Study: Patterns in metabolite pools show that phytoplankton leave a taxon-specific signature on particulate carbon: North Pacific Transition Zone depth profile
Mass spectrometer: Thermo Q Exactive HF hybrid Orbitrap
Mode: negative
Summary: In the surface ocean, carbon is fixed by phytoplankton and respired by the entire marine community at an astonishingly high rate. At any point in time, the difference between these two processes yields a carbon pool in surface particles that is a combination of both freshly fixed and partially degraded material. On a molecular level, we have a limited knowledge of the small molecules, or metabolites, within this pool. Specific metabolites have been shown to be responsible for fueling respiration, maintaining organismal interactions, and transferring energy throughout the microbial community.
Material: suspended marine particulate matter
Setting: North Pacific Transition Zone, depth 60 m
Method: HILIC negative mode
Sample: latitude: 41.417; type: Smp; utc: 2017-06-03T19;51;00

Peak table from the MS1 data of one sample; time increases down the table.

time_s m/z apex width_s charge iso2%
654 675.670 5.8e4 12 - -
654 232.925 5.3e4 5 - -
654 799.344 4.7e4 6 - -
654 567.000 4.5e4 12 - -
654 495.663 4.5e4 14 - -
654 818.344 4.1e4 17 - -
654 749.004 3.7e4 12 - -
654 822.336 3.2e4 14 - -
654 660.998 2.8e4 9 - -
654 549.333 2.7e4 7 - -
654 442.659 2.6e4 8 - -
654 608.326 2.5e4 11 - -
654 70.956 2.5e4 20 - -
654 436.988 1.8e4 7 - -
655 498.992 4.2e5 13 - -
655 497.660 3.6e5 11 1 107
655 695.334 3.4e5 14 - -
655 148.863 2.6e5 14 - -
655 332.479 1.8e5 28 - -
655 427.654 1.5e5 12 - -
655 426.324 1.4e5 11 - -
655 553.326 1.4e5 11 - -
655 426.989 1.4e5 12 - -
655 835.346 1.2e5 13 1 -
655 551.329 1.2e5 10 - -
655 730.004 1.2e5 16 - -
655 444.657 1.1e5 11 - -
655 837.508 1.1e5 7 - -
655 836.509 1.1e5 8 2 -
655 641.666 1.0e5 12 - -
655 385.482 9.5e4 19 - -
655 658.002 8.9e4 12 - -
655 481.990 8.2e4 11 - -
655 606.329 7.7e4 12 - -
655 554.657 7.7e4 10 - -
655 409.321 6.9e4 11 - -
655 587.997 6.6e4 13 - -
655 804.003 6.3e4 14 - -
655 483.320 5.3e4 9 - -
655 410.653 5.3e4 14 - -
655 447.985 5.0e4 11 - -
655 433.493 5.0e4 18 - -
655 623.331 4.6e4 12 - -
655 804.669 4.5e4 15 - -
655 747.673 4.3e4 10 - -
655 330.981 4.2e4 26 - -
655 356.484 3.6e4 27 - -
655 586.000 3.6e4 7 - -
655 872.677 3.5e4 14 - -
655 674.338 3.4e4 11 - -
655 464.488 2.6e4 17 - -
655 214.859 2.1e4 9 - -
656 461.992 3.0e5 27 - -
656 382.487 2.9e5 26 - -
656 836.011 2.5e5 16 1 -
656 697.331 1.5e5 14 1 22
656 428.986 1.5e5 7 - -
656 839.339 1.5e5 16 1 36
656 730.670 1.3e5 9 - -
656 764.674 1.2e5 12 - -
656 732.001 1.2e5 15 - -
656 783.008 1.2e5 17 - -
656 697.997 1.2e5 11 - -
656 783.673 1.1e5 12 - -
656 464.321 1.1e5 7 - -
656 676.335 1.0e5 11 1 -
656 801.340 1.0e5 14 - -
656 515.328 9.8e4 12 - -
656 447.319 9.7e4 9 - -
656 446.654 9.1e4 14 - -
656 766.671 8.7e4 14 - -
656 802.672 8.4e4 13 - -
656 463.655 8.3e4 12 - -
656 502.320 7.9e4 10 - -
656 514.662 7.5e4 12 - -
656 386.481 7.1e4 14 - -
656 499.324 6.7e4 7 - -
656 462.325 6.7e4 11 - -
656 732.668 5.6e4 13 - -
656 768.668 5.5e4 14 - -
656 430.317 4.7e4 9 - -
656 329.982 4.4e4 25 - -
656 662.661 4.3e4 10 - -
656 534.328 4.1e4 10 - -
656 536.323 3.9e4 14 - -
656 150.860 3.6e4 11 - -
656 517.658 3.4e4 8 - -
656 656.004 3.3e4 10 - -
656 497.327 3.3e4 6 - -
656 705.000 3.1e4 8 - -
656 156.911 2.8e4 7 - -
656 703.003 2.8e4 8 - -
656 730.505 2.6e4 6 - -
656 691.307 2.3e4 13 - -
656 842.666 2.0e4 6 - -
656 234.899 1.8e4 15 - -
657 838.008 3.5e5 16 1 51
657 463.989 3.3e5 26 - -
657 517.991 2.5e5 29 1 -
657 496.995 1.9e5 12 - -
